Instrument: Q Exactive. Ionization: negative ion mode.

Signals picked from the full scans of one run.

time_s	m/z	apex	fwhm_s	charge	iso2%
657	127.004	2.9e5	157	-	-
657	424.042	1.4e5	8	-	-
657	404.029	7.5e4	15	-	-
657	93.035	5.9e4	14	-	-
658	321.047	3.2e5	13	1	2
658	539.070	5.7e4	13	-	-
658	289.033	2.1e5	12	-	-
658	132.972	6.4e4	6	-	-
658	421.043	6.2e4	13	-	-
658	465.089	5.9e4	15	-	-
658	385.027	5.7e4	6	-	-
658	146.994	5.3e4	7	-	-
658	146.025	5.1e4	8	-	-
658	389.017	4.6e4	7	-	-
658	101.036	4.4e4	7	-	-
658	393.039	4.3e4	8	-	-
659	424.054	1.1e5	13	-	-
660	382.993	1.1e5	9	-	-
660	325.042	4.8e4	28	-	-
661	531.950	2.1e5	10	-	-
661	516.974	2.0e5	7	-	-
661	426.983	1.9e5	7	1	-
661	427.027	1.1e5	13	-	-
661	537.054	1.1e5	16	-	-
661	570.966	6.3e4	15	-	-
661	625.938	5.3e4	10	-	-
661	561.910	5.2e4	9	-	-
661	546.971	4.9e4	7	-	-
661	517.971	3.0e5	10	2	-
661	158.925	2.5e5	15	-	-
661	587.981	2.5e5	9	1	53
661	558.913	1.3e5	13	1	-
661	278.952	1.1e5	10	-	-
661	505.950	9.6e4	13	-	-
661	395.017	9.2e4	15	-	-
661	90.971	8.4e4	10	-	-
661	627.933	6.7e4	10	-	-
661	118.023	6.1e4	11	-	-
661	425.058	5.5e4	6	-	-
661	572.960	4.4e4	4	-	-
662	543.935	5.4e4	9	-	-
663	78.959	4.5e5	18	-	-
663	545.969	2.1e5	12	-	-
663	392.904	1.9e5	13	1	19
663	563.937	5.3e4	7	-	-
663	421.798	5.0e4	4	-	-
663	293.486	4.8e4	6	-	-
663	505.688	4.6e4	7	-	-
663	532.954	4.6e4	9	-	-
663	563.904	4.3e4	7	-	-
664	517.474	1.0e5	10	-	-
664	134.047	2.9e5	24	-	-
664	265.471	1.8e5	9	-	-
664	560.907	9.9e4	7	-	-
664	260.860	6.6e4	9	-	-
664	535.038	6.2e4	13	-	-
664	246.019	6.0e4	6	-	-
664	423.270	5.2e4	4	-	-
666	263.977	5.3e5	12	-	-
666	135.021	4.3e5	16	-	-
666	71.014	3.9e5	10	-	-
666	422.977	1.9e5	4	-	-
666	536.959	1.5e5	10	-	-
666	547.963	1.3e5	17	-	-
666	217.036	1.1e5	12	-	-
666	438.009	1.0e5	6	-	-
666	615.019	8.4e4	6	-	-
666	344.980	7.9e4	3	-	-
666	603.967	6.7e4	15	-	-
666	280.983	5.8e4	7	-	-
667	422.005	1.1e5	21	-	-
667	737.980	5.9e5	18	1	-
667	105.758	2.7e5	31	-	-
667	368.484	2.5e5	4	-	-
667	367.487	2.4e5	6	2	-
667	88.986	2.0e5	30	-	-
667	136.041	1.8e5	12	-	-
667	439.055	1.5e5	21	-	-
667	101.004	1.4e5	18	-	-
667	78.958	1.2e5	13	-	-
667	261.026	9.8e4	10	-	-
667	497.055	8.9e4	12	-	-
667	421.792	8.7e4	9	-	-
667	452.983	7.9e4	9	-	-
667	381.038	6.8e4	27	-	-
669	307.048	5.8e5	25	-	-
669	423.252	3.8e5	9	1	-
669	422.801	2.5e5	6	-	-
669	74.001	2.3e5	9	-	-
669	424.055	2.1e5	23	-	-
669	278.056	1.7e5	15	-	-
669	80.965	1.6e5	520	-	-
669	101.003	1.2e5	16	-	-
669	713.506	1.1e5	31	-	-
669	421.799	9.1e4	28	-	-
669	307.021	7.4e4	15	-	-
670	437.006	1.3e5	19	-	-
670	87.009	5.6e5	18	-	-
670	86.001	2.0e5	10	-	-
670	91.022	1.9e5	264	-	-
